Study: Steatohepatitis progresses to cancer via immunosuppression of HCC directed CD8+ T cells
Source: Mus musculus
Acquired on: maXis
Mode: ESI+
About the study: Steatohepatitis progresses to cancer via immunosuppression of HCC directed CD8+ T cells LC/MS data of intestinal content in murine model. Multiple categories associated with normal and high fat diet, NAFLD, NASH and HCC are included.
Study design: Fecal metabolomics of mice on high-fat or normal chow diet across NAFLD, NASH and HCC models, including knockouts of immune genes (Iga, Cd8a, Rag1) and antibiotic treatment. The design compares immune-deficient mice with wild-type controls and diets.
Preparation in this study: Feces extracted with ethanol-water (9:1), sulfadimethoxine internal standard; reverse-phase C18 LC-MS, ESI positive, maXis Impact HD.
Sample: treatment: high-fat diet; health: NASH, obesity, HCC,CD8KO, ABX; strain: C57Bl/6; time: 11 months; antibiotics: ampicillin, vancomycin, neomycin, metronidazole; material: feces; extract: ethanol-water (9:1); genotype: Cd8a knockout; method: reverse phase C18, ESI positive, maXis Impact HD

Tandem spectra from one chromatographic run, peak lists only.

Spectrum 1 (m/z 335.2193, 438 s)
<peaks>
* 81.0687 (163)
* 148.1248 (168)
* 192.0749 (173)
* 197.1186 (163)
* 221.1036 (209)
* 241.1863 (153)
* 261.1307 (163)
* 278.2160 (153)
* 285.1179 (173)
* 295.1697 (204)
* 298.6897 (153)
* 317.0681 (168)
* 326.1370 (153)
* 333.2049 (1000)
</peaks>

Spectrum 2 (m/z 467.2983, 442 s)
<peaks>
* 104.1068 (60)
* 123.1136 (58)
* 155.0111 (68)
* 173.1305 (79)
* 216.0638 (70)
* 294.2782 (98)
* 325.2337 (55)
* 325.2744 (1000)
* 326.2794 (311)
* 394.1844 (55)
* 405.2401 (80)
* 448.2803 (161)
* 465.3003 (73)
* 467.2990 (197)
</peaks>

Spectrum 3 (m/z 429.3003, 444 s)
<peaks>
* 86.0953 (86)
* 97.0670 (126)
* 157.1015 (82)
* 159.1193 (107)
* 165.1031 (76)
* 171.1193 (91)
* 183.1143 (86)
* 189.7705 (84)
* 353.2460 (151)
* 393.2842 (146)
* 396.2999 (79)
* 411.2857 (117)
* 412.2952 (97)
* 429.2968 (1000)
</peaks>

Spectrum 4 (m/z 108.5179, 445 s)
<peaks>
* 77.9994 (101)
* 87.0057 (556)
* 96.0086 (199)
* 98.5117 (1000)
</peaks>

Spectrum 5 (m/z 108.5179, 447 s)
<peaks>
* 86.0060 (122)
* 86.9968 (42)
* 96.0106 (300)
* 98.4840 (87)
* 98.5131 (1000)
* 98.6092 (56)
* 98.6226 (56)
</peaks>

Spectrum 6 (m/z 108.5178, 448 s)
<peaks>
* 77.9972 (361)
* 87.0037 (1000)
* 95.0141 (148)
* 96.0097 (885)
</peaks>

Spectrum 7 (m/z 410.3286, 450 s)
<peaks>
* 84.0780 (1000)
* 85.0263 (345)
* 95.0878 (355)
* 97.0640 (336)
* 108.0843 (582)
* 129.1023 (436)
* 135.1193 (336)
* 147.1092 (518)
* 210.1397 (373)
* 213.0809 (345)
* 344.8315 (355)
* 351.2583 (582)
* 396.9646 (382)
* 408.3140 (536)
</peaks>

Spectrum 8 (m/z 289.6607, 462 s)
<peaks>
* 121.1038 (175)
* 139.0348 (175)
* 184.0789 (302)
* 196.9300 (158)
* 214.9414 (147)
* 227.9531 (165)
* 233.0764 (140)
* 240.0999 (1000)
* 256.0059 (414)
* 265.2532 (147)
* 277.1583 (158)
* 280.1492 (154)
* 285.8730 (147)
* 288.1347 (172)
</peaks>

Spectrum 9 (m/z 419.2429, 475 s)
<peaks>
* 113.0598 (166)
* 175.1122 (203)
* 191.0720 (240)
* 197.0810 (1000)
* 198.0885 (170)
* 231.1022 (218)
* 236.0997 (196)
* 263.1265 (218)
* 383.2182 (221)
* 399.3308 (347)
* 400.3280 (247)
* 401.2407 (321)
* 417.3348 (347)
* 419.2483 (620)
</peaks>

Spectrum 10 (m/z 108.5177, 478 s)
<peaks>
* 87.0044 (143)
* 96.0096 (360)
* 97.5207 (102)
* 98.0080 (38)
* 98.5128 (1000)
</peaks>

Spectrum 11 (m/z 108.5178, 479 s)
<peaks>
* 77.9999 (413)
* 81.0680 (227)
* 87.0058 (493)
* 95.0115 (733)
* 96.0094 (1000)
* 99.9452 (240)
* 104.0172 (453)
</peaks>

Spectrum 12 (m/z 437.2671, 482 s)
<peaks>
* 133.0867 (122)
* 149.1278 (141)
* 155.0141 (273)
* 165.0764 (100)
* 183.0440 (884)
* 201.0517 (243)
* 205.1268 (141)
* 266.2829 (370)
* 311.2582 (1000)
* 312.2576 (303)
* 377.2597 (135)
* 419.2804 (276)
* 435.2421 (105)
* 435.3201 (276)
</peaks>

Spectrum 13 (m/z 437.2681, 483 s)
<peaks>
* 85.0648 (99)
* 98.9836 (112)
* 121.0985 (106)
* 127.0159 (190)
* 155.0114 (95)
* 158.0912 (78)
* 183.0448 (515)
* 197.0786 (82)
* 266.2833 (237)
* 311.2570 (1000)
* 313.2614 (84)
* 373.2793 (97)
* 419.2593 (200)
* 435.2371 (103)
</peaks>

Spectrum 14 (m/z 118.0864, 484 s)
<peaks>
* 76.9337 (171)
* 118.0860 (1000)
</peaks>

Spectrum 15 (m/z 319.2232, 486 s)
<peaks>
* 87.0549 (84)
* 107.0847 (81)
* 114.0349 (70)
* 171.1320 (76)
* 207.0218 (84)
* 211.1517 (70)
* 235.1745 (124)
* 251.1207 (70)
* 264.1179 (78)
* 281.9602 (92)
* 286.0125 (95)
* 303.2335 (184)
* 317.2083 (538)
* 319.2267 (1000)
</peaks>

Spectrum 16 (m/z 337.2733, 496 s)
<peaks>
* 113.1088 (123)
* 114.0373 (110)
* 129.0340 (82)
* 137.0930 (110)
* 145.0889 (107)
* 188.9411 (82)
* 212.9483 (79)
* 240.0572 (79)
* 243.0927 (88)
* 291.1936 (79)
* 293.2141 (79)
* 303.0820 (79)
* 306.9813 (82)
* 337.2720 (1000)
</peaks>

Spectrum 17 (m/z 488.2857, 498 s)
<peaks>
* 81.0684 (76)
* 98.9853 (64)
* 119.0869 (68)
* 127.0159 (117)
* 148.9967 (125)
* 183.0424 (387)
* 201.0544 (276)
* 203.1795 (75)
* 269.2254 (100)
* 287.2379 (153)
* 361.2726 (1000)
* 362.2779 (193)
* 485.2653 (536)
* 486.2671 (302)
</peaks>

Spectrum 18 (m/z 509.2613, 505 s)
<peaks>
* 148.9985 (105)
* 183.0439 (61)
* 184.0746 (37)
* 209.0861 (29)
* 339.2885 (53)
* 367.3200 (153)
* 368.3285 (50)
* 385.2897 (30)
* 490.3293 (59)
* 491.3387 (31)
* 506.3401 (54)
* 507.2625 (78)
* 507.3449 (45)
* 509.2641 (1000)
</peaks>

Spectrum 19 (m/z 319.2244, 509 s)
<peaks>
* 116.0671 (48)
* 124.0529 (44)
* 143.0501 (41)
* 150.1453 (45)
* 151.1009 (84)
* 166.1298 (42)
* 168.9971 (56)
* 186.1150 (41)
* 230.0053 (53)
* 248.1058 (48)
* 271.0785 (44)
* 271.2107 (40)
* 317.2102 (68)
* 319.2241 (1000)
</peaks>

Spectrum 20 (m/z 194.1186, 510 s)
<peaks>
* 92.9692 (94)
* 95.0378 (94)
* 95.0845 (94)
* 109.1030 (111)
* 110.1076 (72)
* 125.0791 (59)
* 135.0450 (143)
* 151.0565 (94)
* 151.1210 (52)
* 178.0875 (62)
* 194.1198 (1000)
</peaks>

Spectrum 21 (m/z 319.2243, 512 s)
<peaks>
* 86.0972 (104)
* 99.1159 (112)
* 120.0816 (104)
* 121.1055 (112)
* 137.1001 (128)
* 149.0955 (96)
* 222.1074 (128)
* 250.9189 (108)
* 253.1141 (200)
* 255.2087 (136)
* 301.2860 (144)
* 303.2723 (100)
* 317.2157 (136)
* 319.2231 (1000)
</peaks>

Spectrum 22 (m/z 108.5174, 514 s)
<peaks>
* 87.0000 (1000)
* 96.0066 (757)
* 96.1239 (703)
* 99.9435 (514)
* 105.0148 (865)
</peaks>

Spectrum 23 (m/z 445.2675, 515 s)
<peaks>
* 91.0578 (119)
* 119.0845 (106)
* 130.0844 (103)
* 137.0942 (116)
* 155.0147 (235)
* 182.0834 (132)
* 183.0411 (1000)
* 209.1109 (103)
* 263.2336 (182)
* 307.2689 (116)
* 365.9090 (116)
* 381.2291 (106)
* 431.3549 (122)
* 443.3537 (324)
</peaks>

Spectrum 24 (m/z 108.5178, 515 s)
<peaks>
* 87.0046 (175)
* 96.0101 (242)
* 97.5155 (70)
* 98.5117 (1000)
</peaks>

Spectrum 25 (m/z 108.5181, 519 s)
<peaks>
* 87.0055 (1000)
* 87.0704 (376)
* 96.0092 (753)
* 98.0126 (344)
</peaks>

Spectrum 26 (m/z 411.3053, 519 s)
<peaks>
* 84.0786 (66)
* 123.0767 (71)
* 147.0759 (66)
* 158.1076 (84)
* 171.1377 (66)
* 243.2017 (73)
* 248.1011 (66)
* 251.1732 (80)
* 278.2244 (62)
* 285.2386 (102)
* 356.2933 (80)
* 395.2955 (80)
* 409.2705 (82)
* 411.3094 (1000)
</peaks>

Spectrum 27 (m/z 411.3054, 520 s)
<peaks>
* 138.9816 (63)
* 157.0831 (65)
* 161.0982 (77)
* 175.1013 (53)
* 183.0440 (98)
* 231.2204 (53)
* 250.1259 (57)
* 250.7202 (63)
* 257.1144 (59)
* 285.2450 (91)
* 289.1282 (73)
* 331.2615 (81)
* 355.2248 (67)
* 411.3080 (1000)
</peaks>

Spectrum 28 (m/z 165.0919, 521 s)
<peaks>
* 84.9592 (139)
* 94.9436 (52)
* 99.9254 (112)
* 109.1001 (120)
* 117.0677 (109)
* 120.0827 (154)
* 125.0947 (94)
* 144.0002 (105)
* 160.9606 (82)
* 165.0920 (1000)
</peaks>

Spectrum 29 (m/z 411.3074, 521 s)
<peaks>
* 87.0440 (61)
* 107.0855 (70)
* 116.0743 (88)
* 130.0482 (59)
* 162.1067 (72)
* 166.7949 (63)
* 214.1719 (68)
* 235.1596 (72)
* 247.1122 (74)
* 266.2548 (88)
* 275.2039 (131)
* 321.2088 (65)
* 393.2419 (59)
* 411.3053 (1000)
</peaks>

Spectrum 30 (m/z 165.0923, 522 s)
<peaks>
* 107.0498 (126)
* 109.1014 (126)
* 113.9658 (97)
* 119.0878 (53)
* 120.0822 (199)
* 124.0849 (170)
* 137.1016 (155)
* 165.0922 (1000)
</peaks>

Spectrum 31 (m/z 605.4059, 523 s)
<peaks>
* 141.0192 (51)
* 165.0915 (1000)
* 166.0951 (155)
* 167.0878 (29)
* 195.1182 (29)
* 205.1250 (37)
* 429.3744 (154)
* 430.3721 (60)
* 586.3752 (27)
* 602.3580 (42)
* 602.4232 (30)
* 603.3323 (37)
* 603.3837 (66)
* 605.4018 (95)
</peaks>

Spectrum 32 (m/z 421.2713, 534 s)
<peaks>
* 98.9870 (75)
* 99.0470 (71)
* 133.0295 (71)
* 155.0092 (116)
* 177.1571 (91)
* 183.0429 (1000)
* 204.1642 (71)
* 214.1316 (71)
* 221.1042 (71)
* 282.1898 (75)
* 383.3350 (104)
* 384.3306 (98)
* 403.2525 (81)
* 421.2720 (193)
</peaks>

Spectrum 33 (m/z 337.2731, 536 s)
<peaks>
* 81.0720 (110)
* 97.0653 (65)
* 111.0826 (105)
* 123.1145 (70)
* 151.1132 (84)
* 160.0482 (72)
* 161.1352 (68)
* 175.1322 (82)
* 180.1888 (65)
* 249.0949 (75)
* 290.1446 (65)
* 319.3046 (96)
* 324.1290 (89)
* 337.2746 (1000)
</peaks>

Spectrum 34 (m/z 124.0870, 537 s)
<peaks>
* 83.0607 (74)
* 124.0871 (1000)
</peaks>

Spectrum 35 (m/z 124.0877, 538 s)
<peaks>
* 123.0531 (107)
* 124.0394 (403)
* 124.0657 (253)
* 124.0878 (1000)
</peaks>

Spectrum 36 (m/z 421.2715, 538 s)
<peaks>
* 98.9844 (108)
* 136.0771 (117)
* 142.0283 (82)
* 155.0117 (644)
* 161.0960 (80)
* 161.1349 (77)
* 163.1479 (115)
* 182.0817 (138)
* 183.0422 (1000)
* 184.0449 (148)
* 230.1335 (84)
* 387.3212 (82)
* 419.2746 (110)
* 421.2723 (126)
</peaks>

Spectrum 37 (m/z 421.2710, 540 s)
<peaks>
* 98.9824 (85)
* 136.0749 (89)
* 137.0762 (74)
* 155.0101 (334)
* 171.1177 (74)
* 182.0810 (71)
* 183.0426 (1000)
* 239.1552 (82)
* 283.2641 (58)
* 287.2405 (62)
* 383.2902 (85)
* 419.2722 (71)
* 419.3040 (80)
* 421.2654 (103)
</peaks>

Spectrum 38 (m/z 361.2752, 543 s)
<peaks>
* 77.0035 (110)
* 102.0541 (99)
* 120.0800 (92)
* 134.9890 (137)
* 157.0940 (106)
* 208.1090 (134)
* 264.1486 (96)
* 280.1127 (89)
* 318.3135 (92)
* 329.1069 (99)
* 333.1003 (168)
* 344.1926 (96)
* 359.1984 (96)
* 361.2746 (1000)
</peaks>

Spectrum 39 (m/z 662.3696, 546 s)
<peaks>
* 163.1522 (134)
* 197.0815 (1000)
* 208.0688 (196)
* 213.1627 (137)
* 269.0937 (131)
* 276.1211 (150)
* 305.1627 (150)
* 336.2351 (137)
* 358.2036 (150)
* 659.4065 (228)
* 659.4516 (145)
* 659.4957 (177)
* 660.4449 (190)
* 662.3703 (753)
</peaks>

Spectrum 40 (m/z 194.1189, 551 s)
<peaks>
* 131.0101 (43)
* 135.0448 (116)
* 135.1174 (59)
* 194.1201 (1000)
</peaks>

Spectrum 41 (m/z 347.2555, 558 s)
<peaks>
* 131.0028 (129)
* 138.0747 (107)
* 147.1140 (102)
* 160.0419 (209)
* 199.0783 (169)
* 215.1366 (116)
* 215.1796 (107)
* 241.0765 (107)
* 245.0801 (147)
* 299.1407 (129)
* 305.2284 (98)
* 330.0770 (147)
* 345.2410 (262)
* 347.2519 (1000)
</peaks>

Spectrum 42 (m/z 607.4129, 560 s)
<peaks>
* 148.0016 (205)
* 148.9706 (161)
* 149.0982 (151)
* 163.1431 (137)
* 165.0902 (1000)
* 166.0953 (582)
* 184.0755 (168)
* 265.2078 (147)
* 279.2118 (134)
* 338.2910 (161)
* 431.3926 (425)
* 572.3553 (161)
* 604.3859 (329)
* 605.4303 (524)
</peaks>

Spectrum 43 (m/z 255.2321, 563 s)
<peaks>
* 81.0677 (507)
* 83.0880 (347)
* 91.0560 (307)
* 121.1051 (453)
* 127.1509 (320)
* 135.1156 (280)
* 139.1482 (267)
* 158.1539 (307)
* 187.1199 (280)
* 217.1125 (280)
* 237.2245 (1000)
* 239.2308 (360)
* 240.1483 (307)
* 255.2355 (560)
</peaks>

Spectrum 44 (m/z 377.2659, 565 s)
<peaks>
* 81.0664 (124)
* 118.0862 (110)
* 151.0503 (162)
* 172.9991 (114)
* 242.2039 (114)
* 243.1169 (162)
* 248.1500 (110)
* 287.2429 (135)
* 292.2303 (135)
* 333.1712 (152)
* 347.1777 (166)
* 375.2524 (152)
* 375.3144 (138)
* 377.2655 (1000)
</peaks>

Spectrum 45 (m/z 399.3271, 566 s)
<peaks>
* 120.0803 (154)
* 133.1014 (163)
* 148.1180 (178)
* 149.1025 (95)
* 171.1231 (98)
* 189.1673 (95)
* 209.1441 (101)
* 213.1664 (134)
* 239.1854 (151)
* 263.2357 (95)
* 269.2148 (104)
* 383.3462 (119)
* 397.2951 (205)
* 399.3287 (1000)
</peaks>

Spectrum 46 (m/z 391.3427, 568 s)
<peaks>
* 95.0853 (469)
* 113.1306 (953)
* 116.0771 (672)
* 127.1480 (734)
* 131.0726 (1000)
* 132.0719 (969)
* 133.0898 (641)
* 133.1022 (625)
* 149.0863 (906)
* 225.2596 (500)
* 235.1047 (469)
* 341.2772 (485)
* 359.2885 (469)
* 373.3360 (515)
</peaks>

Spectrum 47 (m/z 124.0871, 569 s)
<peaks>
* 123.0562 (53)
* 123.0921 (43)
* 124.0409 (421)
* 124.0876 (1000)
</peaks>

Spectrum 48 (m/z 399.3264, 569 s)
<peaks>
* 93.0681 (57)
* 120.0806 (59)
* 123.1182 (65)
* 155.0824 (65)
* 171.1185 (121)
* 181.1118 (67)
* 245.2248 (89)
* 285.1864 (71)
* 299.2378 (81)
* 339.3082 (93)
* 343.1021 (73)
* 397.2771 (99)
* 397.3081 (220)
* 399.3232 (1000)
</peaks>

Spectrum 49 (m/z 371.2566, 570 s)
<peaks>
* 132.1008 (122)
* 136.0394 (130)
* 160.0442 (167)
* 186.0940 (110)
* 223.1149 (102)
* 265.2197 (114)
* 311.2867 (122)
* 322.6649 (126)
* 351.2996 (244)
* 352.1837 (114)
* 352.7125 (114)
* 369.2401 (106)
* 369.2930 (146)
* 371.2553 (1000)
</peaks>

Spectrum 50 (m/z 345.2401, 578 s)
<peaks>
* 86.0979 (96)
* 93.0571 (103)
* 109.1039 (76)
* 123.1128 (72)
* 133.0974 (86)
* 145.0805 (103)
* 203.1455 (79)
* 240.1425 (89)
* 240.2369 (107)
* 265.0869 (72)
* 283.2412 (100)
* 305.2448 (76)
* 343.2032 (137)
* 345.2424 (1000)
</peaks>

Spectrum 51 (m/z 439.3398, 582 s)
<peaks>
* 109.9036 (26)
* 116.0565 (29)
* 119.0864 (28)
* 127.0193 (25)
* 131.0828 (25)
* 155.0074 (78)
* 183.0409 (69)
* 213.1228 (29)
* 313.2786 (168)
* 350.1344 (26)
* 421.2689 (60)
* 437.2126 (28)
* 437.3174 (88)
* 439.3379 (1000)
</peaks>

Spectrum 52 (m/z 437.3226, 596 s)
<peaks>
* 95.0864 (55)
* 109.1072 (55)
* 130.0497 (49)
* 132.0430 (41)
* 157.0116 (55)
* 183.0371 (59)
* 265.2195 (49)
* 289.1627 (47)
* 313.2769 (162)
* 372.0811 (44)
* 399.7874 (58)
* 435.3084 (303)
* 435.3677 (65)
* 437.3234 (1000)
</peaks>

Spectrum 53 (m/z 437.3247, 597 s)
<peaks>
* 99.1172 (54)
* 155.0099 (108)
* 160.0467 (84)
* 183.0394 (67)
* 187.2365 (65)
* 227.1062 (58)
* 237.1745 (71)
* 265.1230 (54)
* 313.2799 (184)
* 421.2618 (130)
* 435.2552 (71)
* 435.3062 (730)
* 435.3464 (153)
* 437.3213 (1000)
</peaks>

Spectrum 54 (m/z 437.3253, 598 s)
<peaks>
* 121.0965 (65)
* 155.0054 (78)
* 177.0933 (78)
* 178.0884 (63)
* 183.0394 (195)
* 199.1968 (65)
* 201.0573 (78)
* 220.0960 (103)
* 249.7996 (63)
* 313.2706 (114)
* 315.1282 (72)
* 420.2697 (63)
* 435.3080 (1000)
* 437.3207 (958)
</peaks>

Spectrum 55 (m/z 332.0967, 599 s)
<peaks>
* 85.0761 (1000)
* 115.0313 (618)
* 118.0786 (735)
* 129.1053 (706)
* 131.1238 (618)
* 176.9895 (677)
* 221.1494 (794)
* 240.2924 (618)
* 252.0966 (588)
* 266.2535 (559)
* 288.0898 (824)
* 289.1628 (824)
* 314.0843 (970)
* 330.1689 (618)
</peaks>

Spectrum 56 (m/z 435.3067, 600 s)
<peaks>
* 86.0989 (69)
* 89.0602 (85)
* 128.0213 (65)
* 155.0079 (82)
* 167.0121 (69)
* 247.1062 (72)
* 259.1410 (124)
* 263.1729 (108)
* 264.1571 (69)
* 306.1505 (88)
* 313.2764 (108)
* 324.1399 (144)
* 421.2720 (160)
* 435.3080 (1000)
</peaks>

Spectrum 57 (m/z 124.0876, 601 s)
<peaks>
* 123.0836 (55)
* 124.0400 (315)
* 124.0860 (1000)
</peaks>

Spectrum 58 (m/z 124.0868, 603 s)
<peaks>
* 123.0571 (70)
* 123.9620 (46)
* 124.0383 (297)
* 124.0868 (1000)
</peaks>

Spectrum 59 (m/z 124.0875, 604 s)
<peaks>
* 113.9658 (34)
* 124.0876 (1000)
</peaks>

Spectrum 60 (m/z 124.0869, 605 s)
<peaks>
* 81.0645 (43)
* 124.0873 (1000)
</peaks>
